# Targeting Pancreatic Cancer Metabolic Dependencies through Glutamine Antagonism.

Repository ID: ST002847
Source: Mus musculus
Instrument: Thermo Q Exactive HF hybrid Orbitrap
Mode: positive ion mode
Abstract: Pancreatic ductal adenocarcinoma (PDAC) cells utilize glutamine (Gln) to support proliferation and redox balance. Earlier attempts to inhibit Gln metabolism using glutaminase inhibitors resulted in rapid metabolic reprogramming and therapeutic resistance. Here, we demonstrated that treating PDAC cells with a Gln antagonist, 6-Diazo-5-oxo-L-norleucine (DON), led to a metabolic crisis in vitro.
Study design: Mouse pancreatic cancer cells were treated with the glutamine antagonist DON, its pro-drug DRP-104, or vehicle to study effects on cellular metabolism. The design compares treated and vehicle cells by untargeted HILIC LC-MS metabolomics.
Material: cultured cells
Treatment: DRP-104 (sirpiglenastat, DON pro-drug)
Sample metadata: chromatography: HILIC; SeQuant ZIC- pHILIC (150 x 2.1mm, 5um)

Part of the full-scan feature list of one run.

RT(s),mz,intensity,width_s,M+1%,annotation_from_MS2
551,322.053,4.1e5,18,-,
551,121.866,2.7e5,12,-,
552,198.089,1.0e6,15,-,
552,116.093,5.6e5,8,12,
552,130.131,4.7e5,17,-,
554,117.068,4.9e5,15,-,
554,77.990,2.8e5,8,-,
555,116.071,2.1e8,17,6,
555,122.084,8.5e7,15,0,
555,70.066,1.8e7,15,4,
555,75.076,6.6e6,15,-,
555,121.081,2.1e6,15,-,
555,121.821,3.0e5,9,-,
555,121.843,3.0e5,9,-,
555,121.864,2.9e5,8,-,
555,77.968,2.8e5,5,-,
555,77.991,2.7e5,12,-,
556,121.087,4.1e5,14,-,
557,130.186,7.7e5,6,-,
557,121.845,3.7e5,5,-,
557,121.867,3.1e5,10,-,
559,121.844,3.3e5,10,-,
559,77.969,2.9e5,9,-,
559,121.868,2.6e5,6,-,
561,130.105,3.4e5,6,-,
562,130.186,9.9e5,11,9,
562,130.132,7.2e5,11,11,
562,327.157,5.1e5,22,-,
562,121.846,2.8e5,15,-,
564,130.212,2.8e5,9,-,
564,121.823,2.8e5,9,-,
565,130.187,4.9e5,5,-,
565,121.867,2.7e5,11,-,
565,130.105,2.7e5,9,-,
566,130.133,3.0e5,8,-,
569,130.159,2.4e8,35,10,
569,131.156,5.6e5,32,-,
570,130.131,6.0e5,8,-,
572,156.074,4.9e5,15,-,
572,95.050,3.3e5,16,-,
572,130.187,3.1e5,9,-,
573,182.081,1.7e7,18,7,C9H12NO3+
573,136.076,6.0e6,16,5,C8H10NO+
573,165.054,4.9e6,17,-,
573,123.044,2.3e6,16,5,
573,119.049,1.2e6,16,6,
573,130.068,6.0e5,16,-,
573,130.212,2.7e5,5,-,
576,192.108,1.3e7,17,-,
576,145.099,4.0e6,16,-,
576,174.085,3.3e6,16,-,
576,147.044,9.0e5,15,-,
576,130.132,8.9e5,16,8,
576,91.055,7.2e5,17,-,
576,127.076,6.5e5,17,-,
576,130.186,6.5e5,9,-,
577,191.105,5.3e5,17,-,
577,134.081,3.4e5,15,-,
577,166.058,2.8e5,16,-,
580,130.133,4.3e5,6,-,
581,130.186,6.5e5,5,11,
581,130.133,4.3e5,5,-,
582,445.163,6.5e5,53,14,
583,162.112,5.7e6,13,4,
583,144.982,5.1e6,445,-,
583,130.185,4.9e5,5,-,
585,146.117,2.3e6,13,3,
586,130.133,4.1e5,8,-,
586,130.187,3.6e5,6,-,
587,130.132,3.9e5,4,-,
593,173.092,1.7e6,12,5,
595,234.077,1.1e7,57,6,
595,250.050,1.7e6,56,5,
595,282.119,3.7e5,23,10,
595,244.129,3.0e5,14,12,
600,385.127,1.0e6,13,9,
600,236.072,3.3e5,56,8,
601,203.052,1.6e6,19,5,
603,247.057,2.9e5,9,-,
607,166.053,8.8e6,13,4,
607,188.035,1.8e6,13,3,
608,149.026,1.2e6,12,2,
609,203.102,3.6e5,12,8,
612,406.131,5.8e5,14,12,
621,205.068,1.1e7,15,6,
621,104.071,6.0e5,56,-,
626,338.340,5.8e5,66,-,
629,183.086,8.0e5,12,5,
632,213.098,5.5e6,23,8,
632,214.090,3.4e6,87,6,
635,274.091,3.1e5,11,10,
635,310.112,2.7e5,11,10,
644,124.999,6.7e5,6,-,
644,338.049,3.6e5,13,-,
646,711.067,3.8e5,11,-,
647,97.029,9.1e5,10,-,
647,713.064,4.4e5,11,-,
647,302.070,4.0e5,10,-,
647,715.061,3.6e5,11,-,
647,340.046,3.1e5,13,-,
647,446.052,2.8e5,11,-,
650,258.032,1.1e6,6,-,
650,257.129,5.2e5,14,-,
650,121.821,5.2e5,11,-,
650,257.209,3.8e5,15,-,
650,259.015,3.2e5,15,-,
652,284.106,2.0e6,14,6,
652,86.097,7.0e5,12,-,
652,440.059,6.0e5,12,18,
652,121.844,5.7e5,10,-,
652,258.260,5.3e5,12,-,
652,121.866,5.3e5,11,-,
652,77.968,4.5e5,6,-,
652,77.991,4.3e5,8,-,
652,283.109,4.0e5,14,-,
652,146.154,2.9e5,12,-,
652,257.958,2.9e5,22,-,
653,258.110,7.2e8,12,9,
653,104.107,1.9e7,12,3,
653,184.073,5.9e6,12,3,
653,362.082,4.3e6,12,5,
653,125.000,2.2e6,11,-,
653,361.086,8.7e5,14,-,
653,98.984,8.4e5,14,-,
653,121.868,5.6e5,7,-,
653,446.157,3.9e5,11,-,
655,336.086,6.8e6,15,4,
655,515.211,3.4e6,8,15,
655,262.102,1.3e6,9,-,
655,296.065,8.9e5,12,-,
655,121.845,7.7e5,9,-,
655,469.196,7.6e5,8,20,
655,121.823,6.8e5,8,-,
655,77.970,6.6e5,6,-,
655,77.981,4.6e5,11,-,
655,77.992,4.3e5,11,-,
655,78.004,3.6e5,6,-,
655,221.018,3.4e5,9,-,
655,77.958,3.0e5,11,-,
655,77.993,2.9e5,10,-,
655,261.604,2.7e5,9,-,
656,280.091,9.5e6,12,6,
656,132.049,1.9e6,12,-,
656,537.193,1.2e6,9,20,C16H40N2NaO12P2+
656,258.183,1.1e6,9,-,
656,389.178,1.0e6,9,-,
656,343.163,9.6e5,13,14,
656,121.824,6.6e5,11,-,
656,77.993,6.1e5,9,-,
656,77.971,6.1e5,16,-,
656,121.869,6.1e5,6,-,
656,121.846,4.8e5,8,-,
656,78.005,3.2e5,11,-,
656,487.394,3.2e5,11,-,
656,257.962,3.1e5,12,-,
658,132.103,1.5e6,8,25,
658,132.048,1.3e6,8,-,
658,132.131,5.8e5,13,-,
658,77.969,5.5e5,9,-,
658,132.021,5.0e5,16,-,
658,77.980,4.1e5,9,-,
658,487.385,3.7e5,13,-,
658,491.178,3.4e5,11,-,
660,120.066,3.0e7,14,3,
660,133.074,5.7e6,12,4,
660,102.128,9.0e5,13,-,
660,121.846,5.3e5,12,-,
660,131.718,4.1e5,10,25,
660,131.747,3.0e5,11,-,
660,132.408,2.8e5,11,-,
660,263.145,2.7e5,10,-,
661,132.077,5.0e8,14,5,
661,102.055,6.7e6,14,3,
661,74.061,5.9e6,12,3,
661,125.076,3.6e6,12,-,
661,114.066,2.7e6,12,3,
661,78.068,6.3e5,14,-,
661,121.870,4.7e5,7,-,
661,121.848,3.9e5,7,-,
661,77.982,3.9e5,11,-,
662,121.825,5.3e5,5,-,
662,107.066,5.0e5,15,-,
662,77.994,3.9e5,8,-,
662,77.971,3.2e5,10,-,
662,132.093,3.1e5,11,-,
662,178.058,3.1e5,21,-,
662,77.982,2.8e5,6,-,
663,165.088,4.1e7,21,-,
663,156.077,2.1e7,23,4,
663,118.079,9.7e6,21,-,
663,110.071,5.6e6,24,3,
663,132.105,1.4e6,5,-,
663,132.049,1.4e6,6,7,
663,132.132,6.6e5,11,-,
663,132.022,5.8e5,11,-,
663,164.091,3.8e5,27,-,
663,89.068,3.4e5,24,-,
665,164.085,1.1e6,24,-,
665,332.560,3.1e5,17,30,
665,77.970,3.0e5,8,-,
